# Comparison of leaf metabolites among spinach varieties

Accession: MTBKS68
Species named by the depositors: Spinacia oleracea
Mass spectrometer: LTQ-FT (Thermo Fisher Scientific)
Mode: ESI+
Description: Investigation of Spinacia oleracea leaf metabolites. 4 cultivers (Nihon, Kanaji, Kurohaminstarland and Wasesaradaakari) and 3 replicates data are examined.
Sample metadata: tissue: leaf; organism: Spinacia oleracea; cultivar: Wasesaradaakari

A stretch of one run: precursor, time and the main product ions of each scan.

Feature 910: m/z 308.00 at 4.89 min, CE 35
> 50 %: 244.10,279.96
10–50 %: 202.00,245.12,266.00
≤ 10 %: 175.03,208.10,209.21

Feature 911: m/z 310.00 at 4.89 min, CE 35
> 50 %: 246.05,282.00
10–50 %: 204.18,244.07,267.91
≤ 10 %: 177.09,202.05,208.07,209.13,245.18,247.13

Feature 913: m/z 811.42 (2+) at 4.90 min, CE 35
> 50 %: 680.65,737.03
10–50 %: 666.25,679.95,722.84,736.43,788.48,1164.59,1165.51
≤ 10 %: 723.52,737.91,793.18,793.84,1065.41,1066.45,1166.56,1222.56

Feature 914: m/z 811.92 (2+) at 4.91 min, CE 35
> 50 %: 737.44
10–50 %: 666.91,680.16,680.90,723.56,736.67,789.00,1165.54,1166.50
≤ 10 %: 666.19,722.69,728.17,793.77,794.38,1066.43,1067.54,1164.54,1222.54,1223.57

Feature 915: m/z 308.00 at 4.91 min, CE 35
> 50 %: 244.10,266.01,279.97
10–50 %: 202.12,245.10
≤ 10 %: 175.07,208.10,209.13

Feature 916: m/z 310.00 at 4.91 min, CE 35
> 50 %: 246.11,282.00
10–50 %: 202.08,204.10,244.07,267.98
≤ 10 %: 177.13,208.15,209.17,240.03,245.22,247.08

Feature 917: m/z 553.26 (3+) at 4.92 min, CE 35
> 50 %: 532.39,542.01,575.63,622.05,631.90,676.50,690.29,691.01,733.05
10–50 %: 379.20,407.59,426.02,452.52,457.12,460.44,468.66,481.58,483.41,484.84,526.28,529.19,533.90,536.67,538.43,542.73,576.49,584.49,622.83,636.79,672.90,681.01,682.18,691.94,701.91,746.84,821.37

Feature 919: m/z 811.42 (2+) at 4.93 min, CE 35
> 50 %: 680.18,736.77
10–50 %: 666.48,680.98,722.91,737.46,788.33,789.11,793.60,1165.46,1222.53
≤ 10 %: 728.21,995.43,1065.53,1066.52,1164.57,1166.64

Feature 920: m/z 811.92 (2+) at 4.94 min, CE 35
> 50 %: 737.45
10–50 %: 666.68,680.29,680.98,736.64,788.80,1165.55,1166.50
≤ 10 %: 722.61,723.34,724.07,789.49,794.10,996.35,1066.51,1164.52,1223.52

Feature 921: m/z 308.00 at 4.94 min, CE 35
> 50 %: 244.09,279.97
10–50 %: 202.03,245.10,265.99
≤ 10 %: 175.02,208.08,209.21

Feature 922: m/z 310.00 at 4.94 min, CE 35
> 50 %: 246.03,282.02
10–50 %: 203.98,244.13,267.99
≤ 10 %: 176.96,202.04,208.07,209.13,210.11,245.20,247.04

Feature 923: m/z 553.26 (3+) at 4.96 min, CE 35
> 50 %: 631.94,690.43
10–50 %: 451.41,457.26,481.45,510.92,527.64,529.48,532.36,533.51,538.91,542.13,575.37,622.06,623.01,676.33,681.47,691.31,701.27,732.95,746.96
≤ 10 %: 421.00,425.82,426.46,489.34,498.11,504.72,508.26,530.28,534.58,538.29,668.08,680.22,682.36,692.68,702.10

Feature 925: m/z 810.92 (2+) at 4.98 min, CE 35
> 50 %: 680.02,736.55
10–50 %: 666.00,722.49,788.05,1164.44,1165.50
≤ 10 %: 680.87,727.59,737.37,793.67,1065.48,1221.61,1222.67

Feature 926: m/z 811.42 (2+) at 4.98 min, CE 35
> 50 %: 736.94
10–50 %: 666.18,680.46,788.51,1165.57
≤ 10 %: 679.81,722.86,793.45,1065.63,1066.60,1164.61,1166.58,1222.48

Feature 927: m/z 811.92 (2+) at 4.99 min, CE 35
> 50 %: 737.46
10–50 %: 666.96,680.08,680.88,723.32,736.69,788.81,794.12,1165.54,1166.55
≤ 10 %: 666.31,789.55,802.46,1066.55,1067.49,1164.47,1222.55,1223.57

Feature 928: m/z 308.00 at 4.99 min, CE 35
> 50 %: 244.09,279.97
10–50 %: 202.06,245.12,265.97
≤ 10 %: 175.04,208.08,209.19

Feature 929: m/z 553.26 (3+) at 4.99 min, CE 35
> 50 %: 631.98,690.47
10–50 %: 411.07,425.83,451.57,456.93,467.98,472.02,504.59,514.58,526.11,527.56,532.23,533.56,538.29,541.77,547.63,575.22,575.86,621.86,623.09,630.44,632.85,676.24,677.06,681.67,691.46,701.51,732.82,733.51,747.05,747.97,821.00
≤ 10 %: 519.04,535.38,724.39

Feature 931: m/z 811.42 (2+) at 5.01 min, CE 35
> 50 %: 680.32,736.93
10–50 %: 666.24,722.75,788.27,1165.54
≤ 10 %: 723.42,788.95,793.63,794.42,1066.46,1164.59,1166.66,1222.63

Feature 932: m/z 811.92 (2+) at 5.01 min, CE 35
> 50 %: 737.43
10–50 %: 666.95,680.07,680.93,723.43,736.64,789.04,794.45,1165.53,1166.51
≤ 10 %: 666.09,722.59,728.67,793.71,1065.54,1066.50,1067.41,1164.50,1167.58,1223.53

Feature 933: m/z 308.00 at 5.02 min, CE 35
> 50 %: 244.06,266.02,280.01
10–50 %: 202.04
≤ 10 %: 175.10,208.18,209.22,245.13

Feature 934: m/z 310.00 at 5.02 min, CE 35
> 50 %: 246.07,267.98,282.03
10–50 %: 204.11,244.09
≤ 10 %: 177.04,202.09,208.15,209.13,245.17,247.11

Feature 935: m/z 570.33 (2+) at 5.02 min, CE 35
> 50 %: 541.29,541.92
10–50 %: 505.94,539.56,561.27
≤ 10 %: 482.93,491.83,561.98

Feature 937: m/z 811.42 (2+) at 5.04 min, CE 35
> 50 %: 680.11,736.63
10–50 %: 666.14,680.92,722.66,737.42,788.16,1164.52,1165.49
≤ 10 %: 727.92,788.92,793.22,793.95,1065.43,1066.49,1221.53,1222.56

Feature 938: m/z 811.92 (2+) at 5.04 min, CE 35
> 50 %: 737.14
10–50 %: 680.70,681.42,723.18,737.87,789.06,1166.58
≤ 10 %: 666.15,666.95,679.97,728.18,793.81,794.52,1066.55,1067.47,1164.64,1165.61,1222.60,1223.54

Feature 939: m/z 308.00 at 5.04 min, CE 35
> 50 %: 244.05,280.00
10–50 %: 202.06,245.13,265.91
≤ 10 %: 175.05,208.13,209.14

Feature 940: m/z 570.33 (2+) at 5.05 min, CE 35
> 50 %: 541.29,541.92
10–50 %: 482.96,561.48
≤ 10 %: 491.94,505.84,539.39

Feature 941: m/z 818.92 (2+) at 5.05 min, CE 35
> 50 %: 786.59
10–50 %: 666.08,679.68,680.42,722.52,736.22,736.82,777.74,778.36,787.40,801.18,1065.42,1066.46,1164.50,1165.51,1221.50
≤ 10 %: 472.17,571.31,642.27,687.80,728.07,737.47,744.19,744.83,778.97,808.31,809.45,994.47,995.51,1166.59,1222.66,1358.60,1359.53

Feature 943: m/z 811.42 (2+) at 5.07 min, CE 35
> 50 %: 737.20
10–50 %: 666.24,680.21,680.95,723.07,736.48,788.58,1165.50
≤ 10 %: 666.98,793.74,802.17,995.40,1066.39,1164.49,1166.51,1222.64

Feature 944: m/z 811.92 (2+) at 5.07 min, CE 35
> 50 %: 680.75,737.05
10–50 %: 666.90,723.53,737.84,788.77,1166.61
≤ 10 %: 666.08,679.80,728.39,789.61,794.24,1066.62,1067.46,1164.48,1165.51,1222.54,1223.43

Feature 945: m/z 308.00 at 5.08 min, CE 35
> 50 %: 244.06,266.00,280.07
10–50 %: 202.06,209.09,245.03
≤ 10 %: 175.07,208.07

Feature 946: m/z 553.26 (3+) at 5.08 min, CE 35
> 50 %: 533.49,541.77,690.51
10–50 %: 332.64,425.75,427.09,431.70,439.14,457.16,472.39,474.45,481.50,489.87,492.48,494.70,495.37,516.72,519.98,524.35,527.92,530.01,532.48,536.69,538.42,575.28,583.72,621.58,622.37,630.45,631.71,639.96,646.25,672.36,676.60,681.27,701.83

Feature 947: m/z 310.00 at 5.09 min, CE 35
> 50 %: 246.05,267.94,282.01
10–50 %: 203.97,244.08
≤ 10 %: 177.02,202.01,208.12,209.15,247.12

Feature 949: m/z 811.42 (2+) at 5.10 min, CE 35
> 50 %: 680.36,736.77
10–50 %: 666.22,723.16,737.39,788.50,1165.56
≤ 10 %: 728.10,793.27,793.89,1066.61,1164.48,1166.55,1222.55

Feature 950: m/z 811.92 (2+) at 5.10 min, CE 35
> 50 %: 737.16
10–50 %: 666.98,680.19,680.93,723.23,737.97,788.97,794.14,1166.49
≤ 10 %: 666.17,728.42,1066.49,1067.49,1164.52,1165.51,1222.51,1223.49

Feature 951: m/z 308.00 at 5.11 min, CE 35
> 50 %: 244.12,266.03,279.98
10–50 %: 202.02,245.15
≤ 10 %: 175.11,180.11,208.12,209.22

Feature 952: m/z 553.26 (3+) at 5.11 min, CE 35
> 50 %: 575.38,632.05,676.60,690.25,691.05
10–50 %: 411.34,421.04,425.82,451.08,451.94,456.74,460.73,466.31,473.67,481.02,489.80,492.78,519.85,527.75,531.75,532.49,533.41,538.51,541.66,583.50,621.94,622.79,630.43,632.94,680.42,681.66,701.26,702.07,724.59,733.09,746.73

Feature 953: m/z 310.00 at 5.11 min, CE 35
> 50 %: 246.09,282.00
10–50 %: 204.12,244.08,268.01
≤ 10 %: 177.02,202.04,208.10,209.09,245.14,247.16

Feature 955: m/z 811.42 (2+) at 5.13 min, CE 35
> 50 %: 680.19,736.73
10–50 %: 666.41,680.93,722.98,737.46,788.33,1165.49
≤ 10 %: 728.42,789.07,793.27,794.04,1065.48,1066.47,1164.56,1166.55,1222.59

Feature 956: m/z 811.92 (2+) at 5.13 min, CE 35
> 50 %: 737.45
10–50 %: 666.96,680.21,680.92,723.15,736.69,788.74,794.12,1165.53,1166.53
≤ 10 %: 666.16,723.92,728.27,789.42,1065.43,1066.45,1067.52,1164.52,1222.56,1223.53

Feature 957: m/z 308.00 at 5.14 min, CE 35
> 50 %: 244.07,265.93,280.02
10–50 %: 202.03,245.06
≤ 10 %: 175.10,180.23,208.07,209.13
